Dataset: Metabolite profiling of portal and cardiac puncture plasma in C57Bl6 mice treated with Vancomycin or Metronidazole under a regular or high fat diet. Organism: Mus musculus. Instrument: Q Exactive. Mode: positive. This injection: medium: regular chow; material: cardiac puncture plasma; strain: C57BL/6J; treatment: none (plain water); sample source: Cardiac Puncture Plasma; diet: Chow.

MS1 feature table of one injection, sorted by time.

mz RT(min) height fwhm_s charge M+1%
478.792 4.18 8.1e5 5 1 12
484.785 4.18 7.0e5 6 1 10
91.058 4.18 4.0e5 7 - -
480.789 4.18 2.3e6 6 1 9
204.085 4.18 8.7e5 12 - -
144.065 4.18 6.0e5 11 - -
146.055 4.18 5.2e5 6 - -
503.865 4.18 5.1e5 8 - -
505.863 4.18 4.8e5 8 1 14
121.031 4.18 3.3e5 12 - -
245.065 4.18 2.3e5 16 - -
501.867 4.18 2.1e5 7 - -
123.080 4.19 2.0e5 14 - -
184.059 4.19 6.1e5 16 1 14
194.065 4.20 1.2e6 10 1 7
474.840 4.20 4.1e5 9 - -
369.349 4.20 4.0e5 3 - -
177.038 4.20 5.1e5 9 - -
344.225 4.20 2.1e5 69 - -
287.108 4.21 5.0e5 8 - -
146.055 4.21 4.1e5 3 - -
163.059 4.21 3.1e5 11 - -
202.070 4.21 2.7e5 13 - -
158.080 4.21 1.1e6 7 - -
176.091 4.21 4.0e5 6 - -
480.833 4.21 3.1e5 9 - -
85.039 4.21 2.5e5 9 - -
310.183 4.21 2.1e5 10 - -
133.085 4.22 3.2e5 12 - -
218.065 4.22 2.8e5 10 - -
503.048 4.22 2.6e5 39 - -
495.060 4.22 2.0e5 38 - -
159.028 4.22 1.2e6 10 - -
133.066 4.22 2.1e5 3 - -
499.054 4.23 8.1e5 47 - -
497.057 4.23 6.4e5 48 - -
501.051 4.23 6.0e5 47 - -
282.152 4.23 4.4e5 9 1 12
391.050 4.24 4.1e5 47 - -
216.085 4.24 1.9e6 13 1 10
212.148 4.24 4.8e5 11 - -
198.075 4.24 4.1e5 11 - -
298.094 4.24 3.4e5 8 - -
248.093 4.24 2.1e5 9 - -
217.103 4.27 6.7e5 8 1 11
342.064 4.27 2.0e5 7 - -
209.054 4.27 2.0e6 11 - -
442.057 4.27 3.8e5 48 - -
286.101 4.27 2.5e5 10 - -
164.037 4.27 2.0e5 11 - -
713.060 4.28 1.9e6 48 - -
715.057 4.28 1.5e6 52 1 11
336.050 4.28 8.9e5 51 - -
246.078 4.28 8.5e5 11 - -
709.066 4.28 8.0e5 48 - -
179.044 4.28 6.0e5 9 - -
374.090 4.28 7.8e5 8 - -
285.045 4.28 5.8e5 47 - -
446.051 4.29 1.1e6 48 - -
393.047 4.29 3.8e5 48 - -
338.047 4.29 1.7e6 52 - -
711.063 4.29 1.5e6 48 - -
155.044 4.29 8.0e5 8 - -
154.060 4.29 4.7e5 10 - -
283.048 4.29 3.9e5 33 - -
210.058 4.29 2.1e5 9 - -
444.054 4.30 9.5e5 51 - -
177.042 4.30 5.7e5 32 - -
168.065 4.32 3.0e5 10 - -
340.044 4.32 1.4e6 50 - -
138.054 4.32 1.0e6 10 1 9
186.075 4.32 8.5e5 9 1 9
448.048 4.32 7.5e5 47 - -
287.042 4.32 4.0e5 49 - -
280.118 4.32 2.2e5 8 - -
707.069 4.32 2.0e5 47 - -
342.042 4.32 5.9e5 50 - -
286.074 4.34 2.0e6 9 1 6
154.068 4.34 3.5e5 6 - -
714.058 4.34 2.3e5 28 - -
395.045 4.34 2.2e5 47 - -
285.088 4.35 4.7e5 13 1 16
104.070 4.35 2.0e5 5 - -
179.039 4.35 5.4e5 30 - -
334.073 4.35 2.1e5 6 - -
118.085 4.37 3.5e5 5 - -
100.075 4.37 3.3e5 10 - -
169.035 4.38 3.0e5 8 - -
130.158 4.40 1.3e6 19 - -
263.101 4.40 4.0e5 13 1 20
523.113 4.40 3.6e5 3 1 24
261.088 4.41 5.1e5 31 - -
102.066 4.41 4.7e5 1 - -
253.163 4.41 4.2e5 7 1 13
302.068 4.42 4.9e5 12 1 7
153.040 4.42 2.2e6 10 1 5
130.060 4.42 1.6e6 5 - -
130.158 4.42 1.6e6 2 - -
285.080 4.42 1.3e6 10 - -
127.111 4.42 6.4e5 13 1 11
552.057 4.42 2.3e5 18 - -
712.061 4.42 2.0e5 24 - -
553.055 4.42 2.0e5 20 - -
262.072 4.43 3.7e5 26 1 12
113.034 4.43 3.1e5 7 - -
328.230 4.43 2.3e5 7 1 17
121.071 4.44 1.6e6 1 - -
79.021 4.46 4.0e5 5 - -
121.071 4.47 2.8e6 5 - -
93.036 4.47 2.0e6 6 1 3
274.120 4.48 4.9e5 7 - -
102.066 4.49 2.2e6 6 1 3
130.158 4.49 2.0e6 4 - -
474.203 4.49 6.9e5 4 1 26
214.154 4.49 3.4e5 4 1 17
188.091 4.49 2.2e5 11 1 11
262.036 4.49 2.1e5 3 - -
280.091 4.49 3.0e5 4 1 18
302.068 4.53 8.7e5 10 - -
301.072 4.53 2.2e5 9 - -
102.127 4.54 4.2e5 10 1 8
550.625 4.54 2.2e5 3 1 37
130.049 4.54 8.9e5 3 - -
164.037 4.54 2.3e5 9 - -
220.018 4.57 8.9e5 8 - -
180.064 4.57 3.9e5 6 - -
83.060 4.58 6.8e5 12 1 6
222.015 4.59 3.0e5 8 - -
176.054 4.60 1.6e6 6 - -
190.070 4.60 1.4e6 9 1 8
158.044 4.60 6.4e5 6 - -
246.906 4.60 2.8e5 8 - -
244.909 4.60 2.2e5 7 - -
134.044 4.61 6.9e5 6 1 6
203.929 4.61 5.0e5 8 - -
146.979 4.61 3.8e5 11 - -
263.932 4.61 2.2e5 6 - -
229.880 4.61 2.0e5 7 - -
130.049 4.61 1.2e6 5 - -
233.040 4.61 2.9e5 8 - -
228.106 4.61 2.2e5 8 - -
172.059 4.62 3.5e5 9 1 9
234.024 4.62 2.8e5 7 - -
137.045 4.62 2.6e5 5 - -
140.106 4.63 4.9e5 10 - -
244.955 4.63 4.7e5 7 - -
130.049 4.64 1.3e6 4 - -
304.297 4.64 1.6e6 8 - -
332.328 4.64 9.5e5 8 1 28
706.145 4.64 3.2e5 5 1 38
118.049 4.64 2.1e5 5 - -
145.049 4.65 6.1e5 11 - -
205.927 4.65 3.5e5 7 - -
246.953 4.65 3.1e5 7 - -
131.533 4.65 4.4e5 5 - -
111.020 4.65 4.3e5 6 - -
163.059 4.65 4.1e5 12 - -
127.038 4.66 5.8e5 11 - -
262.178 4.66 5.7e5 15 - -
102.127 4.66 5.4e5 12 1 7
305.301 4.66 3.9e5 8 - -
122.096 4.66 2.3e5 8 - -
98.511 4.66 5.8e5 5 - -
182.984 4.66 3.3e5 5 - -
276.072 4.66 3.1e5 8 - -
110.019 4.67 1.4e6 5 - -
184.932 4.67 8.1e5 7 - -
186.929 4.67 4.8e5 7 - -
172.955 4.67 4.3e5 5 - -
186.221 4.67 4.0e5 7 - -
228.267 4.67 2.2e5 8 - -
203.051 4.67 2.1e5 9 - -
261.129 4.67 2.9e5 5 1 12
74.096 4.68 2.5e6 18 1 5
144.981 4.68 6.5e5 13 - -
97.028 4.68 4.5e5 9 - -
85.028 4.69 8.5e5 10 - -
128.513 4.69 8.0e5 1 - -
117.005 4.69 5.2e5 2 - -
147.006 4.70 4.3e5 1 - -
719.051 4.70 4.2e5 45 - -
496.269 4.70 3.3e5 2 - -
450.044 4.71 4.5e5 1 - -
159.994 4.71 5.0e5 1 - -
240.916 4.71 2.2e5 2 - -
168.031 4.72 1.3e6 2 - -
533.322 4.72 1.2e6 2 - -
162.075 4.72 7.4e5 2 - -
154.016 4.72 3.2e5 1 - -
198.042 4.72 2.3e5 1 - -
126.021 4.72 1.8e6 2 - -
480.274 4.72 1.7e6 2 - -
96.047 4.72 1.2e6 5 - -
531.306 4.72 1.1e6 2 - -
514.279 4.72 9.4e5 3 - -
139.053 4.72 9.0e5 3 - -
159.995 4.73 7.4e5 2 - -
302.068 4.73 3.3e5 1 - -
259.072 4.74 8.2e5 4 - -
168.064 4.75 1.3e6 2 - -
640.004 4.75 8.6e5 2 - -
145.985 4.75 4.9e5 1 - -
218.047 4.76 1.3e6 2 - -
161.026 4.76 5.1e5 9 - -
533.274 4.76 3.8e5 2 - -
240.178 4.77 8.2e5 2 - -
639.987 4.78 1.1e6 8 - -
408.286 4.78 4.6e5 5 - -
246.929 4.78 2.8e6 5 - -
256.173 4.78 1.0e6 5 - -
256.958 4.78 2.9e6 7 - -
239.147 4.79 3.0e6 11 - -
248.926 4.79 1.2e6 2 - -
151.060 4.79 5.3e5 1 - -
160.056 4.79 4.4e5 5 - -
159.038 4.81 1.3e6 7 - -
159.997 4.81 9.6e5 6 - -
408.270 4.82 4.9e5 4 - -
83.016 4.83 9.8e5 3 - -
616.170 4.84 7.9e5 2 - -
221.971 4.84 3.6e5 1 - -
160.056 4.84 3.1e5 3 - -
219.971 4.85 2.1e6 4 - -
157.042 4.85 1.3e6 3 - -
135.499 4.85 2.3e6 2 - -
178.945 4.85 2.2e6 7 - -
126.493 4.85 1.1e6 2 - -
159.998 4.86 7.2e5 3 - -
209.942 4.87 1.8e6 6 - -
130.158 4.87 7.7e5 3 - -
211.939 4.87 6.5e5 4 - -
168.916 4.88 3.3e5 5 - -
221.971 4.88 3.1e5 2 - -
101.003 4.89 1.3e6 9 - -
366.099 4.89 8.6e5 5 - -
391.098 4.89 8.1e5 4 - -
409.001 4.89 6.8e5 3 - -
159.995 4.89 6.6e5 3 - -
151.061 4.89 5.6e5 1 - -
273.082 4.90 1.3e6 4 - -
335.003 4.90 6.7e5 2 - -
408.256 4.90 2.7e5 2 - -
283.101 4.90 2.0e5 2 - -
83.016 4.90 3.0e5 2 - -
410.998 4.90 2.9e5 3 - -
174.952 4.90 1.7e6 6 - -
276.014 4.90 7.6e5 2 - -
147.006 4.90 6.1e5 2 - -
150.019 4.90 5.8e5 2 - -
226.940 4.90 5.7e5 1 - -
267.966 4.90 4.6e5 2 - -
138.042 4.91 2.7e6 6 - -
451.027 4.91 1.7e6 4 1 15
174.956 4.91 9.1e5 6 - -
139.049 4.91 5.7e5 3 - -
155.973 4.91 5.3e5 4 - -
99.512 4.91 4.7e5 2 - -
176.952 4.91 2.4e5 6 - -
239.992 4.91 2.3e5 6 - -
131.929 4.91 1.3e6 7 - -
407.002 4.91 9.8e5 3 - -
111.020 4.91 8.5e5 11 - -
160.024 4.91 8.2e5 2 - -
175.001 4.91 5.3e5 1 - -
196.955 4.91 2.5e5 3 - -
149.939 4.91 2.0e5 5 - -
289.054 4.92 8.3e5 3 - -
299.060 4.92 8.1e5 1 - -
639.990 4.92 4.7e5 5 - -
280.049 4.92 2.4e5 2 - -
133.929 4.92 2.2e5 3 - -
270.964 4.93 1.2e6 4 - -
219.537 4.93 1.0e6 6 - -
209.029 4.93 8.4e5 3 - -
415.050 4.93 4.7e5 5 - -
355.029 4.93 4.2e5 3 - -
298.059 4.93 2.5e6 8 2 22
199.099 4.93 1.5e6 10 1 16
127.038 4.93 1.5e6 9 - -
258.004 4.93 6.5e5 6 - -
272.962 4.93 5.6e5 1 - -
109.028 4.93 4.4e5 1 - -
229.542 4.93 4.2e5 2 - -
97.028 4.94 1.1e6 7 - -
128.513 4.94 9.7e5 6 - -
210.532 4.94 7.6e5 3 - -
174.968 4.94 5.9e5 3 - -
311.991 4.94 5.4e5 3 - -
516.295 4.94 5.4e5 3 1 26
117.005 4.94 1.3e6 4 - -
498.285 4.94 8.1e5 2 - -
133.926 4.94 3.8e5 5 - -
533.322 4.95 2.0e6 3 1 26
112.017 4.95 3.5e5 3 - -
83.016 4.95 3.3e5 2 - -
480.274 4.95 4.9e5 2 - -
462.263 4.95 4.4e5 2 - -
271.090 4.96 2.0e6 7 - -
294.001 4.96 5.6e5 3 - -
85.028 4.96 2.1e6 10 - -
163.059 4.96 1.7e6 10 - -
162.075 4.96 7.9e5 7 - -
290.073 4.96 3.4e5 2 - -
291.067 4.97 2.4e6 3 1 12
208.029 4.97 1.4e6 7 - -
213.981 4.97 8.4e5 3 - -
161.022 4.97 6.0e5 2 - -
204.085 4.97 3.0e5 2 - -
275.991 4.97 2.7e5 5 - -
180.537 4.97 2.4e5 3 - -
270.083 4.97 2.0e5 5 - -
150.019 4.97 1.0e6 4 - -
170.532 4.97 4.4e5 1 - -
300.057 4.97 3.4e5 2 - -
170.960 4.97 3.4e5 5 - -
149.939 4.97 2.2e5 3 - -
306.989 4.98 3.6e5 4 - -
215.994 4.98 2.3e5 3 - -
199.024 4.98 1.1e6 7 - -
228.542 4.98 9.9e5 7 - -
234.988 4.98 6.5e5 5 - -
113.963 4.98 4.1e5 6 - -
190.019 4.98 3.3e5 2 - -
138.511 4.98 3.1e5 2 - -
208.531 4.98 2.1e5 4 - -
244.077 4.98 1.6e6 5 - -
383.113 4.98 8.6e5 3 - -
154.989 4.98 5.4e5 6 - -
219.025 4.98 4.9e5 1 - -
410.048 4.98 2.9e5 2 - -
147.516 4.98 2.7e5 3 - -
344.079 4.99 1.5e6 3 - -
210.027 4.99 3.2e5 2 - -
652.532 4.99 3.0e5 2 - -
639.997 4.99 2.0e5 3 - -
154.049 5.00 2.0e6 5 1 12
81.025 5.00 1.4e6 6 - -
651.529 5.00 5.9e5 3 - -
177.065 5.00 2.0e5 3 - -
378.082 5.01 4.7e5 5 - -
625.513 5.01 1.2e6 3 1 49
160.025 5.01 4.9e5 1 - -
136.039 5.02 9.7e5 5 - -
137.040 5.02 5.0e5 4 - -
344.225 5.02 2.5e5 6 - -
110.521 5.02 2.1e5 1 - -
623.498 5.02 3.0e5 3 1 57
137.051 5.03 4.0e5 2 - -
227.149 5.03 5.7e5 4 - -
154.062 5.03 2.7e5 1 - -
613.514 5.04 2.7e5 2 - -
630.547 5.05 4.6e5 3 1 31
599.499 5.05 2.9e6 3 1 43
71.049 5.05 2.2e5 2 - -
117.054 5.06 3.1e5 5 - -
533.322 5.06 2.9e5 3 - -
181.052 5.06 6.4e5 5 - -
219.025 5.06 3.0e5 4 - -
372.033 5.06 2.8e5 2 - -
551.391 5.06 2.4e5 2 - -
522.371 5.06 2.2e5 5 - -
196.955 5.07 2.5e5 11 - -
240.150 5.07 2.2e5 1 - -
601.515 5.08 1.1e6 3 1 46
98.511 5.08 1.0e6 14 - -
152.056 5.08 2.6e5 5 - -
307.024 5.09 3.6e5 7 - -
203.929 5.09 3.4e5 8 - -
196.125 5.09 2.0e5 2 - -
80.020 5.09 2.6e6 2 - -
603.530 5.09 2.1e6 3 1 44
110.019 5.09 2.0e6 8 - -
136.061 5.09 9.7e5 5 - -
172.096 5.09 5.1e5 9 - -
269.099 5.09 4.0e5 5 - -
391.098 5.09 3.9e5 8 1 10
226.109 5.09 2.5e5 4 - -
167.073 5.09 2.0e5 5 - -
112.017 5.09 2.0e5 2 - -
83.060 5.10 1.1e6 21 - -
81.025 5.10 7.0e5 4 - -
209.942 5.10 3.6e5 11 - -
474.324 5.10 2.6e5 5 - -
577.514 5.11 2.9e5 4 1 59
205.927 5.11 2.6e5 12 - -
140.999 5.11 4.6e5 72 - -
302.069 5.11 2.0e5 4 - -
575.499 5.11 2.1e6 4 1 38
202.052 5.11 3.5e5 5 - -
190.106 5.12 4.8e5 7 - -
631.444 5.12 2.5e5 7 - -
244.955 5.12 2.4e5 7 - -
74.096 5.14 1.8e6 6 - -
284.204 5.14 3.2e5 21 - -
602.425 5.14 3.1e5 8 1 33
416.282 5.14 2.6e5 5 - -
74.096 5.16 1.7e6 1 - -
573.404 5.16 3.2e5 7 - -
81.025 5.16 5.0e5 1 - -
239.147 5.16 1.5e6 22 - -
